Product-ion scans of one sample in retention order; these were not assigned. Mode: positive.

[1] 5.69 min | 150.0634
mz:135.0300 int:100; mz:110.0361 int:34; mz:107.0360 int:21; mz:102.0552 int:13
mz:109.0528 int:11; mz:134.0460 int:10; mz:105.0046 int:8; mz:135.0570 int:7
mz:103.0570 int:7; mz:128.9924 int:6; mz:93.0084 int:6; mz:102.0203 int:6
mz:94.9289 int:6; mz:104.0535 int:6

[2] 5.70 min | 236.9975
mz:118.9631 int:100; mz:103.9413 int:20; mz:164.9664 int:18; mz:110.0720 int:17
mz:136.9744 int:17; mz:129.0999 int:16; mz:120.9589 int:14; mz:111.0754 int:13
mz:116.9641 int:13; mz:128.9608 int:12; mz:184.9725 int:12; mz:130.0824 int:11
mz:134.9745 int:11; mz:174.9613 int:11

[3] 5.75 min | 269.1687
mz:110.0718 int:100; mz:93.0463 int:16; mz:137.0463 int:14; mz:115.9637 int:7
mz:130.0850 int:6; mz:178.1364 int:6; mz:122.0701 int:5; mz:95.0620 int:5
mz:165.0702 int:5; mz:168.9988 int:5; mz:175.9172 int:5; mz:147.1094 int:5
mz:181.1368 int:5; mz:98.8801 int:5

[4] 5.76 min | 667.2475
mz:163.0598 int:100; mz:145.0496 int:98; mz:146.0513 int:18; mz:127.0394 int:17
mz:147.0516 int:16; mz:128.0459 int:11; mz:204.0851 int:10; mz:386.0818 int:8
mz:97.0297 int:8; mz:168.0635 int:8; mz:222.0984 int:8; mz:64.9816 int:7
mz:142.1366 int:7; mz:229.0826 int:7

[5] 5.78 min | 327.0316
mz:118.9639 int:100; mz:162.9890 int:37; mz:116.9630 int:36; mz:120.9584 int:33
mz:190.9832 int:33; mz:146.9586 int:31; mz:164.9707 int:26; mz:136.9731 int:23
mz:182.9782 int:17; mz:160.9865 int:14; mz:166.9661 int:14; mz:144.9823 int:13
mz:236.9932 int:13; mz:162.9510 int:12

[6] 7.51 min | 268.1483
mz:137.0453 int:100; mz:138.0480 int:14; mz:110.0736 int:12; mz:119.0354 int:10
mz:132.1059 int:6; mz:163.0711 int:5; mz:136.0616 int:4; mz:193.0019 int:4
mz:135.0362 int:4; mz:222.9792 int:4; mz:216.8880 int:4; mz:225.0293 int:4
mz:156.1145 int:4; mz:110.0364 int:4

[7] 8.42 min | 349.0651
mz:137.0459 int:100; mz:138.0468 int:11; mz:97.0281 int:10; mz:152.0599 int:8
mz:153.0260 int:6; mz:141.0319 int:5; mz:254.0032 int:5; mz:128.0504 int:4
mz:156.0326 int:4; mz:219.0278 int:4; mz:93.0555 int:4; mz:130.9599 int:4
mz:160.0741 int:4; mz:174.0973 int:4

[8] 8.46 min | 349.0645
mz:137.0456 int:100; mz:136.0622 int:12; mz:138.0477 int:12; mz:97.0266 int:8
mz:103.8578 int:7; mz:216.1303 int:7; mz:257.0476 int:7; mz:243.0002 int:6
mz:278.0112 int:6; mz:52.9389 int:6; mz:165.0548 int:6; mz:170.0497 int:6
mz:110.0354 int:6; mz:110.0709 int:6

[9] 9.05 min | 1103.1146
mz:182.0811 int:100; mz:922.0085 int:42; mz:923.0138 int:25; mz:165.0553 int:23
mz:136.0746 int:17; mz:183.0835 int:11; mz:137.0778 int:11; mz:166.0551 int:7
mz:181.0803 int:7; mz:123.0420 int:7; mz:1015.2123 int:6; mz:184.0597 int:5

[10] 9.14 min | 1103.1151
mz:182.0797 int:100; mz:922.0121 int:44; mz:136.0754 int:22; mz:183.0856 int:17
mz:165.0551 int:14; mz:923.0085 int:10; mz:164.9605 int:8; mz:123.0446 int:6
mz:1004.6114 int:6; mz:166.0577 int:5; mz:96.0714 int:5; mz:187.1040 int:5

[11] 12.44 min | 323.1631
mz:110.0701 int:100; mz:136.0743 int:19; mz:231.1233 int:19; mz:197.1021 int:16
mz:113.0722 int:15; mz:225.0989 int:14; mz:221.1428 int:13; mz:284.1345 int:13
mz:227.0751 int:11; mz:120.0536 int:11; mz:208.0416 int:11; mz:151.0982 int:10
mz:286.1253 int:10; mz:314.6724 int:10

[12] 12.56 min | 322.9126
mz:110.0714 int:100; mz:136.0771 int:59; mz:129.1009 int:20; mz:197.1060 int:18
mz:225.0976 int:17; mz:239.1135 int:17; mz:113.0698 int:14; mz:271.1417 int:14
mz:176.0849 int:13; mz:267.1091 int:13; mz:167.0902 int:13; mz:275.1331 int:12
mz:207.0905 int:11; mz:212.9043 int:11

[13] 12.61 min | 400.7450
mz:187.1068 int:100; mz:129.1026 int:19; mz:217.0808 int:17; mz:110.0717 int:16
mz:285.1787 int:14; mz:209.1341 int:12; mz:265.1593 int:12; mz:199.0704 int:12
mz:279.1650 int:12; mz:115.0865 int:11; mz:169.0991 int:10; mz:267.1117 int:10
mz:166.0604 int:10; mz:272.1850 int:9

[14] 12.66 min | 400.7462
mz:187.1082 int:100; mz:129.1036 int:49; mz:115.0877 int:38; mz:143.0794 int:35
mz:110.0715 int:33; mz:310.1480 int:23; mz:169.0958 int:22; mz:169.0609 int:20
mz:156.0742 int:20; mz:267.1119 int:20; mz:240.1280 int:18; mz:173.0967 int:17
mz:133.0638 int:16; mz:171.0761 int:16

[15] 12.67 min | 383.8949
mz:129.1024 int:100; mz:131.0818 int:72; mz:110.0705 int:57; mz:156.0765 int:40
mz:141.1031 int:37; mz:186.1236 int:35; mz:253.1276 int:29; mz:115.0880 int:29
mz:147.1100 int:28; mz:169.0979 int:26; mz:216.0978 int:26; mz:187.1078 int:23
mz:287.1674 int:20; mz:120.0796 int:19

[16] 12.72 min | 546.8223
mz:227.1030 int:100; mz:433.7591 int:66; mz:199.1079 int:51; mz:244.1630 int:33
mz:434.2581 int:29; mz:245.1637 int:23; mz:297.1920 int:21; mz:523.2859 int:15
mz:334.1425 int:14; mz:545.2993 int:14; mz:169.0964 int:13; mz:267.1116 int:13
mz:537.7847 int:13; mz:545.2512 int:13

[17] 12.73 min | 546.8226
mz:227.1030 int:100; mz:433.7570 int:98; mz:199.1071 int:59; mz:244.1666 int:49
mz:112.0497 int:25; mz:129.1070 int:23; mz:228.1066 int:22; mz:435.2579 int:19
mz:434.7612 int:18; mz:279.1330 int:16; mz:280.1303 int:15; mz:297.1902 int:15
mz:545.3011 int:14; mz:201.0836 int:14

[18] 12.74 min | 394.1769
mz:156.0777 int:100; mz:257.1248 int:90; mz:175.0706 int:65; mz:129.1019 int:55
mz:110.0719 int:52; mz:189.0883 int:52; mz:185.0562 int:35; mz:130.0479 int:34
mz:131.0821 int:28; mz:115.0495 int:22; mz:157.0593 int:21; mz:145.0622 int:20
mz:215.1391 int:19; mz:147.1125 int:19

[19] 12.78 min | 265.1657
mz:129.1022 int:100; mz:136.0758 int:84; mz:110.0726 int:78; mz:195.1119 int:47
mz:112.0862 int:41; mz:118.0858 int:36; mz:120.0799 int:27; mz:157.1104 int:27
mz:119.0495 int:25; mz:155.0791 int:24; mz:175.1181 int:24; mz:254.1616 int:22
mz:113.0724 int:21; mz:237.1360 int:20

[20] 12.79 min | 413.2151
mz:187.1072 int:100; mz:199.1072 int:47; mz:110.0725 int:31; mz:141.1067 int:17
mz:129.1018 int:15; mz:209.0909 int:12; mz:181.0977 int:12; mz:229.1521 int:12
mz:112.0862 int:11; mz:243.1493 int:11; mz:227.1019 int:11; mz:167.0919 int:11
mz:130.0912 int:10; mz:136.0778 int:10

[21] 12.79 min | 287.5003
mz:129.1015 int:100; mz:110.0714 int:59; mz:156.0766 int:57; mz:147.1129 int:47
mz:136.0648 int:36; mz:112.0871 int:28; mz:187.1102 int:25; mz:153.0694 int:23
mz:244.1629 int:23; mz:237.1261 int:21; mz:267.1105 int:20; mz:130.0488 int:19
mz:112.0517 int:18; mz:268.1772 int:18

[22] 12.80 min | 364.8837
mz:129.1022 int:100; mz:244.1655 int:75; mz:199.1093 int:64; mz:169.0970 int:32
mz:147.1147 int:29; mz:227.1008 int:28; mz:110.0722 int:25; mz:155.0800 int:25
mz:130.0868 int:23; mz:141.1020 int:22; mz:130.1044 int:21; mz:159.0766 int:20
mz:171.1087 int:17; mz:226.1538 int:17

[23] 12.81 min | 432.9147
mz:129.1015 int:100; mz:110.0717 int:72; mz:213.0871 int:36; mz:237.1358 int:33
mz:130.0863 int:32; mz:240.1328 int:32; mz:313.0591 int:32; mz:234.1432 int:30
mz:227.0712 int:28; mz:233.1457 int:26; mz:216.1351 int:24; mz:171.0770 int:23
mz:190.1157 int:21; mz:321.1787 int:21

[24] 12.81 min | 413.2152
mz:187.1082 int:100; mz:110.0725 int:53; mz:129.1020 int:29; mz:181.0941 int:28
mz:199.1085 int:27; mz:188.1140 int:22; mz:129.0626 int:17; mz:228.1036 int:15
mz:228.1337 int:14; mz:225.0989 int:14; mz:159.0772 int:13; mz:287.1719 int:13
mz:130.0520 int:13; mz:341.1986 int:13

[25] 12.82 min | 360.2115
mz:244.1659 int:100; mz:129.1025 int:84; mz:213.0853 int:41; mz:147.1133 int:36
mz:141.1023 int:34; mz:185.0925 int:30; mz:169.0972 int:24; mz:315.2039 int:21
mz:186.1267 int:21; mz:116.0700 int:18; mz:256.1308 int:13; mz:297.1924 int:12
mz:245.1681 int:12; mz:226.1552 int:12

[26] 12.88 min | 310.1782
mz:110.0720 int:100; mz:129.1026 int:74; mz:136.0758 int:57; mz:213.1241 int:53
mz:258.1430 int:52; mz:130.0850 int:41; mz:120.0807 int:37; mz:215.1368 int:36
mz:268.1382 int:34; mz:102.0553 int:32; mz:165.0540 int:31; mz:115.0881 int:27
mz:185.0956 int:24; mz:156.0777 int:21

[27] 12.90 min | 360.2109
mz:244.1642 int:100; mz:129.1024 int:96; mz:185.0929 int:59; mz:147.1106 int:48
mz:213.0857 int:45; mz:136.0729 int:29; mz:130.0849 int:29; mz:141.1012 int:26
mz:169.0982 int:24; mz:133.0611 int:24; mz:199.0726 int:20; mz:226.1508 int:18
mz:159.0756 int:16; mz:160.0767 int:16

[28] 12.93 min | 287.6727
mz:136.0621 int:100; mz:112.0507 int:95; mz:129.1023 int:63; mz:110.0725 int:16
mz:113.0687 int:13; mz:244.1309 int:13; mz:195.1176 int:13; mz:209.0922 int:11
mz:152.0567 int:11; mz:118.0853 int:10; mz:242.1508 int:10; mz:130.0497 int:10
mz:97.0286 int:10; mz:137.0631 int:9

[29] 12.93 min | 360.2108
mz:129.1028 int:100; mz:244.1659 int:50; mz:201.1236 int:29; mz:185.0907 int:28
mz:213.0900 int:27; mz:141.1007 int:25; mz:130.0878 int:23; mz:147.1113 int:23
mz:181.0621 int:23; mz:136.0746 int:21; mz:187.1062 int:21; mz:226.1225 int:21
mz:133.0644 int:19; mz:156.0748 int:19

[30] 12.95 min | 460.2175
mz:159.0765 int:100; mz:187.0708 int:95; mz:116.0701 int:47; mz:129.1040 int:45
mz:256.1304 int:44; mz:131.0834 int:41; mz:244.0943 int:40; mz:141.0662 int:21
mz:113.0715 int:18; mz:136.0587 int:18; mz:199.0712 int:17; mz:270.1094 int:17
mz:188.0754 int:17; mz:299.1316 int:15

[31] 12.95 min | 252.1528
mz:120.0807 int:100; mz:129.1026 int:74; mz:110.0714 int:36; mz:209.0930 int:28
mz:130.0860 int:17; mz:130.1077 int:17; mz:136.0775 int:17; mz:139.0872 int:17
mz:103.0545 int:13; mz:184.1055 int:13; mz:112.0756 int:13; mz:164.0223 int:12
mz:199.1095 int:12; mz:240.1349 int:12

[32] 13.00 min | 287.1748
mz:129.1020 int:100; mz:110.0697 int:33; mz:215.1393 int:28; mz:139.0874 int:26
mz:222.1226 int:25; mz:240.1345 int:25; mz:279.1452 int:23; mz:201.1201 int:21
mz:151.0869 int:20; mz:141.1023 int:18; mz:136.0715 int:18; mz:130.0491 int:17
mz:258.1420 int:16; mz:214.1179 int:16

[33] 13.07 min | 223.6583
mz:130.0855 int:100; mz:129.1018 int:88; mz:147.1131 int:73; mz:173.1287 int:36
mz:120.0815 int:32; mz:110.0724 int:24; mz:128.1061 int:16; mz:166.0869 int:14
mz:208.0568 int:12; mz:197.1021 int:12; mz:115.0865 int:9; mz:91.0622 int:9
mz:158.1007 int:8; mz:185.1668 int:8

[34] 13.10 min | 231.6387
mz:129.1023 int:100; mz:196.1096 int:17; mz:160.0438 int:14; mz:159.0869 int:13
mz:226.1194 int:12; mz:139.0857 int:12; mz:110.0692 int:11; mz:152.0747 int:11
mz:147.1127 int:10; mz:130.0851 int:9; mz:130.1059 int:9; mz:111.0894 int:9
mz:132.0794 int:8; mz:142.0348 int:7

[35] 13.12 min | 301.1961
mz:129.1025 int:100; mz:272.1352 int:54; mz:183.1213 int:28; mz:136.0623 int:22
mz:240.1363 int:22; mz:258.1476 int:21; mz:147.1137 int:20; mz:120.0831 int:20
mz:200.1508 int:18; mz:112.0851 int:16; mz:213.0870 int:15; mz:102.0548 int:15
mz:255.1094 int:15; mz:130.1076 int:14

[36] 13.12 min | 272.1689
mz:129.1016 int:100; mz:229.1557 int:40; mz:110.0719 int:30; mz:127.0865 int:27
mz:215.1362 int:26; mz:186.1229 int:24; mz:155.0805 int:18; mz:132.1022 int:15
mz:136.0605 int:15; mz:130.1062 int:15; mz:242.2019 int:11; mz:244.1661 int:11
mz:201.1220 int:10; mz:130.0911 int:10

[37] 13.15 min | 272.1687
mz:129.1019 int:100; mz:127.0875 int:46; mz:229.1557 int:37; mz:110.0715 int:29
mz:215.1390 int:24; mz:130.1081 int:18; mz:136.0741 int:17; mz:169.0609 int:14
mz:155.0825 int:13; mz:186.1267 int:13; mz:204.1340 int:12; mz:120.0821 int:11
mz:230.1538 int:11; mz:119.0511 int:11

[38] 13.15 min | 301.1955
mz:129.1015 int:100; mz:272.1358 int:27; mz:215.1387 int:22; mz:213.0860 int:21
mz:120.0811 int:20; mz:130.0845 int:15; mz:159.0811 int:15; mz:110.0707 int:14
mz:130.1047 int:14; mz:156.0774 int:14; mz:157.1347 int:13; mz:175.1082 int:12
mz:240.1369 int:12; mz:136.0775 int:12

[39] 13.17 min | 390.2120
mz:215.1406 int:100; mz:110.0710 int:87; mz:244.1689 int:55; mz:129.1024 int:53
mz:143.1156 int:51; mz:147.1132 int:51; mz:228.0966 int:51; mz:256.0934 int:45
mz:234.1448 int:39; mz:348.1663 int:34; mz:199.1069 int:33; mz:130.0839 int:31
mz:141.1024 int:30; mz:159.0767 int:28

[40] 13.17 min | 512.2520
mz:116.0699 int:100; mz:110.0708 int:36; mz:129.1018 int:32; mz:267.1086 int:26
mz:509.2733 int:22; mz:269.1602 int:19; mz:187.0728 int:17; mz:173.0889 int:16
mz:102.0559 int:15; mz:215.1392 int:15; mz:239.1129 int:15; mz:117.0699 int:13
mz:244.0894 int:13; mz:455.7926 int:12

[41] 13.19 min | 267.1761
mz:173.1282 int:100; mz:234.1442 int:84; mz:129.1021 int:78; mz:130.0863 int:64
mz:147.1126 int:64; mz:120.0808 int:35; mz:185.1669 int:28; mz:128.1066 int:27
mz:110.0708 int:24; mz:216.1349 int:19; mz:136.0760 int:16; mz:156.0759 int:15
mz:137.0779 int:13; mz:141.1020 int:12

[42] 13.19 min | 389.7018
mz:215.1394 int:100; mz:110.0710 int:63; mz:141.1026 int:35; mz:129.1026 int:31
mz:267.1070 int:24; mz:234.1444 int:24; mz:378.1392 int:24; mz:354.1707 int:22
mz:240.1340 int:21; mz:356.1457 int:19; mz:354.6727 int:18; mz:221.0987 int:16
mz:113.0733 int:16; mz:252.1137 int:16

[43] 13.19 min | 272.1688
mz:129.1028 int:100; mz:127.0861 int:42; mz:229.1547 int:34; mz:155.0811 int:33
mz:110.0708 int:29; mz:215.1398 int:29; mz:186.1247 int:20; mz:260.2010 int:17
mz:136.0767 int:14; mz:120.0816 int:14; mz:169.0961 int:14; mz:147.1130 int:13
mz:225.1064 int:13; mz:130.0839 int:12

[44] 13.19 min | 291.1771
mz:129.1026 int:100; mz:143.1183 int:24; mz:110.0697 int:16; mz:230.1492 int:15
mz:136.0761 int:14; mz:152.0554 int:12; mz:201.1215 int:10; mz:116.0706 int:9
mz:130.0500 int:9; mz:127.0871 int:9; mz:155.1190 int:7; mz:147.0782 int:7
mz:147.1145 int:7; mz:120.0816 int:7

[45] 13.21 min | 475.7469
mz:253.1285 int:100; mz:129.1023 int:44; mz:156.0755 int:38; mz:258.1457 int:31
mz:235.1190 int:29; mz:110.0710 int:23; mz:254.1322 int:18; mz:454.2338 int:18
mz:240.1351 int:14; mz:472.2372 int:13; mz:255.0914 int:13; mz:102.0567 int:12
mz:159.0757 int:12; mz:116.0706 int:12

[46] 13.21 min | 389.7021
mz:215.1399 int:100; mz:110.0708 int:48; mz:354.1696 int:33; mz:267.1100 int:32
mz:378.1400 int:25; mz:129.1022 int:20; mz:169.0941 int:20; mz:228.0936 int:18
mz:112.0485 int:15; mz:216.1377 int:15; mz:244.1647 int:15; mz:173.1274 int:14
mz:141.1014 int:14; mz:331.1697 int:13

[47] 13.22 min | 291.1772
mz:129.1025 int:100; mz:152.0560 int:25; mz:143.1158 int:21; mz:110.0713 int:18
mz:136.0650 int:16; mz:156.0732 int:15; mz:120.0806 int:14; mz:147.1131 int:12
mz:173.1275 int:10; mz:116.0713 int:10; mz:130.0857 int:9; mz:112.0509 int:9
mz:102.0545 int:9; mz:130.1039 int:9

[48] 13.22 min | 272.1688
mz:129.1030 int:100; mz:127.0866 int:57; mz:110.0708 int:32; mz:215.1372 int:28
mz:229.1540 int:17; mz:147.1131 int:17; mz:139.0488 int:14; mz:136.0770 int:14
mz:113.0704 int:13; mz:141.0661 int:12; mz:120.0805 int:12; mz:152.1402 int:11
mz:201.1277 int:11; mz:155.0834 int:11

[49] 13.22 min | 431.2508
mz:143.1172 int:100; mz:129.1027 int:66; mz:217.0839 int:23; mz:230.1527 int:22
mz:171.1116 int:22; mz:118.0870 int:20; mz:247.1255 int:19; mz:141.1003 int:19
mz:110.0686 int:18; mz:186.0889 int:18; mz:189.0872 int:17; mz:215.1369 int:16
mz:245.0750 int:16; mz:189.1190 int:16

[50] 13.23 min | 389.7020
mz:215.1380 int:100; mz:110.0716 int:55; mz:267.1062 int:40; mz:354.1687 int:36
mz:136.0635 int:31; mz:129.1020 int:23; mz:216.1419 int:20; mz:352.1985 int:20
mz:213.0849 int:19; mz:355.1729 int:17; mz:259.0918 int:16; mz:227.1041 int:15
mz:356.1459 int:15; mz:149.0194 int:14

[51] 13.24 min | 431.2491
mz:143.1181 int:100; mz:141.1033 int:62; mz:129.1011 int:55; mz:215.1390 int:44
mz:171.1120 int:35; mz:186.0871 int:30; mz:217.0856 int:24; mz:136.0757 int:22
mz:187.1461 int:21; mz:317.2238 int:21; mz:189.0845 int:20; mz:169.0958 int:19
mz:258.1432 int:19; mz:216.0854 int:17

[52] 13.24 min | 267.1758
mz:120.0812 int:100; mz:129.1027 int:67; mz:147.1149 int:32; mz:130.0852 int:31
mz:173.1280 int:27; mz:234.1458 int:23; mz:166.0840 int:20; mz:216.1322 int:18
mz:110.0721 int:17; mz:118.0684 int:17; mz:103.0561 int:14; mz:155.1163 int:13
mz:128.1080 int:13; mz:187.1122 int:13

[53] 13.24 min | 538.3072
mz:143.1178 int:100; mz:171.1119 int:76; mz:242.1483 int:40; mz:262.1420 int:37
mz:203.0999 int:20; mz:277.0829 int:17; mz:118.0848 int:16; mz:453.2451 int:15
mz:536.2320 int:14; mz:230.1190 int:13; mz:110.0710 int:13; mz:229.1188 int:13
mz:175.1049 int:12; mz:155.0755 int:12

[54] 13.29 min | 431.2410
mz:141.1019 int:100; mz:169.0972 int:54; mz:129.1019 int:43; mz:341.1813 int:35
mz:310.1757 int:26; mz:143.1168 int:22; mz:395.7102 int:22; mz:227.1028 int:18
mz:374.2030 int:17; mz:347.1783 int:14; mz:111.0739 int:13; mz:136.0766 int:12
mz:384.1907 int:12; mz:115.0875 int:12

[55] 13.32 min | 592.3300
mz:278.1521 int:100; mz:315.1665 int:88; mz:297.1567 int:47; mz:129.1023 int:45
mz:202.0836 int:34; mz:478.2668 int:33; mz:391.2371 int:22; mz:174.0903 int:21
mz:204.1321 int:21; mz:260.1937 int:20; mz:269.1594 int:17; mz:590.3325 int:16
mz:575.2938 int:16; mz:216.0956 int:16

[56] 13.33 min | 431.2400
mz:141.1024 int:100; mz:129.1014 int:43; mz:169.0979 int:34; mz:341.1797 int:32
mz:227.1038 int:27; mz:310.1743 int:23; mz:395.7105 int:23; mz:136.0748 int:22
mz:110.0701 int:21; mz:201.1243 int:21; mz:396.2140 int:20; mz:316.1111 int:17
mz:217.1207 int:17; mz:241.0796 int:17

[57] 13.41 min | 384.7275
mz:244.1638 int:100; mz:155.0808 int:56; mz:173.0919 int:51; mz:325.1874 int:40
mz:358.2089 int:37; mz:147.1134 int:27; mz:183.0763 int:26; mz:183.1507 int:20
mz:285.1761 int:19; mz:211.1446 int:18; mz:256.1300 int:13; mz:129.1016 int:13
mz:226.1555 int:12; mz:215.1394 int:12

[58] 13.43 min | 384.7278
mz:244.1637 int:100; mz:155.0816 int:69; mz:173.0924 int:55; mz:129.1019 int:43
mz:325.1860 int:39; mz:358.2090 int:36; mz:183.1488 int:35; mz:211.1455 int:26
mz:273.1556 int:25; mz:245.1648 int:20; mz:147.1125 int:19; mz:256.1302 int:18
mz:215.1384 int:18; mz:183.0822 int:18

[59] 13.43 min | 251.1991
mz:129.1022 int:100; mz:197.1653 int:22; mz:130.1065 int:11; mz:147.1147 int:10
mz:243.1719 int:10; mz:120.0805 int:8; mz:110.0710 int:8; mz:130.0875 int:7
mz:175.1182 int:7; mz:148.1172 int:6; mz:150.0569 int:6; mz:130.0663 int:6
mz:136.0612 int:5; mz:133.0305 int:5

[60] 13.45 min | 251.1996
mz:129.1026 int:100; mz:197.1679 int:14; mz:130.1046 int:13; mz:214.1907 int:11
mz:130.0853 int:10; mz:147.1132 int:10; mz:242.1873 int:10; mz:110.0704 int:9
mz:243.1669 int:8; mz:141.1052 int:7; mz:112.0755 int:6; mz:198.1686 int:6
mz:101.1060 int:5; mz:95.0491 int:5

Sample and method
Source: Homo sapiens
Mass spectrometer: maXis
Study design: Sputum samples from people with cystic fibrosis are compared with samples from non-CF (healthy) individuals by LC-MS/MS on a maXis instrument. The design supports a comparison of disease groups.
Clinical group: cystic fibrosis
Method: maXis instrument, HPLC
Material: sputum
Title: CF sputum HPLC CF v non-CF maxis
